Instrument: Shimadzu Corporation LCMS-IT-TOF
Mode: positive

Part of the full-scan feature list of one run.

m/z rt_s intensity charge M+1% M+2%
192.065 450 2.3e5 - - -
174.111 451 1.5e6 - - -
177.052 451 8.3e5 - - -
132.099 451 2.3e5 - - -
130.539 456 5.1e5 - - -
89.503 456 2.7e5 - - -
113.048 456 2.3e5 - - -
180.064 458 5.2e5 - - -
130.540 458 3.7e5 - - -
192.063 460 7.0e5 - - -
172.095 461 2.8e6 - - -
162.053 462 2.1e6 - - -
132.048 463 6.4e5 - - -
111.017 464 3.9e5 - - -
102.062 466 7.4e6 - - -
94.039 467 3.0e5 - - -
104.053 467 2.6e5 - - -
175.111 470 2.5e5 - - -
153.064 471 3.2e5 - - -
160.094 473 2.4e5 - - -
184.096 477 4.9e6 - - -
109.061 477 8.9e5 - - -
172.095 480 5.3e6 1 9 -
167.065 480 3.9e5 - - -
123.053 483 4.3e5 - - -
81.518 483 2.5e5 - - -
198.111 483 2.4e5 - - -
100.522 484 4.7e5 - - -
94.041 484 2.4e5 - - -
112.028 485 3.4e5 - - -
105.038 485 3.0e5 - - -
196.060 486 3.6e5 - - -
119.520 487 5.7e5 - - -
103.544 487 3.8e5 - - -
130.539 487 3.2e5 - - -
175.113 490 7.2e5 - - -
186.111 492 1.1e7 1 10 -
103.064 493 5.4e5 - - -
130.063 494 3.8e6 - - -
177.048 495 2.5e5 - - -
123.050 496 4.5e5 - - -
130.540 496 2.4e5 - - -
110.017 497 1.2e6 - - -
122.545 497 7.6e5 - - -
91.020 497 6.0e5 - - -
103.544 497 3.3e5 - - -
111.016 497 3.2e5 - - -
112.030 497 3.0e5 - - -
94.043 497 2.6e5 - - -
111.533 498 1.8e6 - - -
102.031 498 1.6e6 - - -
119.520 498 5.4e5 - - -
100.522 498 4.2e5 - - -
131.532 498 3.0e5 - - -
81.518 498 2.7e5 - - -
127.110 506 1.2e7 1 9 -
109.097 506 5.9e5 - - -
145.120 506 3.8e5 - - -
174.113 507 1.8e7 - - -
175.113 507 2.0e6 1 8 -
76.036 507 7.5e5 - - -
164.035 507 7.0e5 - - -
174.419 507 4.7e5 - - -
196.092 507 3.1e5 - - -
174.356 508 4.1e5 - - -
177.575 509 2.3e5 - - -
153.066 511 3.2e5 - - -
118.072 511 2.8e5 - - -
130.537 512 4.3e5 - - -
131.533 513 2.6e5 - - -
121.039 521 1.6e6 - - -
122.545 522 9.9e5 - - -
89.503 523 3.4e5 - - -
99.006 523 2.5e5 - - -
132.537 523 2.4e5 - - -
119.520 524 6.1e5 - - -
103.544 524 4.3e5 - - -
112.027 525 3.9e5 - - -
111.533 527 2.4e6 - - -
122.067 530 3.3e5 - - -
130.539 530 3.0e5 - - -
91.020 531 6.0e5 - - -
163.543 533 2.8e5 - - -
164.549 539 5.6e5 - - -
103.064 540 5.6e5 - - -
144.038 540 2.8e5 - - -
100.522 545 3.7e5 - - -
94.041 545 3.7e5 - - -
112.025 545 3.6e5 - - -
180.061 546 4.8e5 - - -
123.050 547 5.7e5 - - -
122.069 549 2.9e5 - - -
118.073 551 3.5e5 - - -
186.110 552 4.5e5 - - -
106.061 554 4.3e5 - - -
112.028 554 3.5e5 - - -
131.532 555 2.7e5 - - -
89.503 555 2.5e5 - - -
180.065 556 3.7e5 - - -
111.017 557 4.4e5 - - -
153.064 557 3.0e5 - - -
186.111 559 2.7e6 - - -
113.048 559 2.4e5 - - -
146.059 560 1.0e6 1 14 -
122.062 560 6.1e5 - - -
169.571 561 5.5e5 - - -
179.075 561 4.7e5 - - -
118.067 561 3.9e5 - - -
177.558 561 2.8e5 - - -
175.146 564 3.4e6 1 12 -
112.028 565 3.6e5 - - -
180.062 566 3.0e5 - - -
102.031 567 2.0e6 - - -
89.503 567 2.8e5 - - -
110.017 568 1.6e6 - - -
81.518 568 3.7e5 - - -
122.067 568 3.0e5 - - -
163.542 569 3.0e5 - - -
130.063 570 2.5e6 - - -
144.079 572 2.8e6 - - -
105.038 572 6.3e5 - - -
131.049 573 1.4e7 1 10 -
103.052 573 3.5e6 1 14 -
118.062 573 1.7e6 - - -
95.046 573 1.3e6 - - -
115.050 574 1.0e6 - - -
170.058 575 1.7e6 - - -
111.017 580 4.2e5 - - -
119.520 581 6.3e5 - - -
100.523 581 4.1e5 - - -
121.039 583 1.2e6 - - -
123.050 583 4.6e5 - - -
112.024 583 3.8e5 - - -
110.517 583 2.3e5 - - -
122.066 585 3.4e5 - - -
192.097 585 3.1e5 - - -
103.544 586 3.7e5 - - -
153.066 588 2.6e5 - - -
118.076 589 5.1e5 - - -
134.096 590 8.7e5 - - -
168.564 593 3.6e5 - - -
111.017 593 3.3e5 - - -
125.093 593 2.4e5 - - -
186.109 595 2.5e5 - - -
107.045 596 4.3e5 - - -
123.046 597 1.0e6 - - -
155.061 599 3.5e5 - - -
180.064 600 3.9e5 - - -
175.145 604 3.1e5 - - -
112.025 608 3.6e5 - - -
100.522 608 3.1e5 - - -
188.127 611 5.0e6 1 9 -
175.079 611 5.1e5 - - -
118.068 613 2.3e5 - - -
130.533 616 2.3e5 - - -
100.523 622 4.0e5 - - -
103.544 623 5.0e5 - - -
153.065 624 2.8e5 - - -
132.540 625 2.6e5 - - -
99.005 625 2.6e5 - - -
180.062 626 4.8e5 - - -
113.047 626 2.7e5 - - -
121.039 627 1.2e6 - - -
91.020 627 7.0e5 - - -
112.024 627 4.8e5 - - -
122.068 629 2.3e5 - - -
123.049 631 7.3e5 - - -
130.532 639 2.3e5 - - -
188.125 640 2.6e5 - - -
104.047 641 2.5e5 - - -
186.220 643 6.1e5 1 8 -
130.537 643 2.7e5 - - -
161.068 643 2.5e5 - - -
103.064 644 5.1e5 - - -
132.532 644 2.3e5 - - -
118.082 653 3.1e5 - - -
112.025 658 3.2e5 - - -
104.051 664 2.2e5 - - -
112.028 674 4.9e5 - - -
185.115 676 4.1e5 - - -
155.103 676 2.6e5 - - -
130.532 677 2.5e5 - - -
164.044 680 2.4e5 - - -
162.066 682 6.4e5 - - -
182.578 682 2.9e5 - - -
181.066 682 2.3e5 - - -
180.064 687 4.5e5 - - -
113.047 695 2.3e5 - - -
132.047 696 8.9e5 - - -
99.006 696 2.5e5 - - -
132.533 697 2.3e5 - - -
102.031 699 3.3e6 - - -
111.533 701 2.6e6 - - -
113.044 701 2.5e5 - - -
119.520 703 7.5e5 - - -
180.061 703 5.4e5 - - -
110.518 703 4.4e5 - - -
131.532 704 6.4e5 - - -
112.025 707 6.0e5 - - -
130.533 708 2.9e5 - - -
